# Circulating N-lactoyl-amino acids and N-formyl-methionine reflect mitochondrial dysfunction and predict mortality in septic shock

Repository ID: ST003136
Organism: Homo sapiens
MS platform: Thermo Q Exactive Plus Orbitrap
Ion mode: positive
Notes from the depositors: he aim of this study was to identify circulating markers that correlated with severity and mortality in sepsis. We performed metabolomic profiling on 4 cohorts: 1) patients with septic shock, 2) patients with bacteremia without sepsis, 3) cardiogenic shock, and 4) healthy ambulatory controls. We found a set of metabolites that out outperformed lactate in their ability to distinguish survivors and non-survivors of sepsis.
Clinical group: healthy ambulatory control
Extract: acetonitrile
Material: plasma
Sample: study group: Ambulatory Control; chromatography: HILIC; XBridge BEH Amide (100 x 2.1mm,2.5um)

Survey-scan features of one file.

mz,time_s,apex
101.060,855,4.7e4
155.107,855,4.4e4
161.081,855,4.2e4
120.056,857,2.7e5
339.264,857,2.5e5
122.072,857,2.3e5
316.189,857,2.1e5
327.008,857,1.6e5
329.005,857,1.6e5
200.165,857,1.1e5
149.082,857,8.3e4
173.082,857,7.0e4
220.133,857,6.6e4
332.162,857,6.5e4
98.984,857,5.6e4
135.067,857,5.3e4
331.002,857,4.6e4
214.180,858,1.3e5
174.078,858,1.0e5
137.071,858,9.8e4
399.251,858,8.6e4
294.207,858,7.1e4
143.118,858,6.1e4
95.086,858,5.8e4
163.076,858,5.5e4
158.154,858,5.2e4
199.169,858,4.8e4
136.087,858,4.5e4
163.098,858,4.4e4
239.128,858,4.3e4
354.285,858,4.3e4
227.176,858,4.3e4
228.196,859,3.0e5
179.118,859,4.3e4
313.144,860,5.4e5
149.024,860,4.9e5
279.159,860,2.4e5
91.054,860,2.2e5
415.212,860,1.4e5
205.086,860,1.4e5
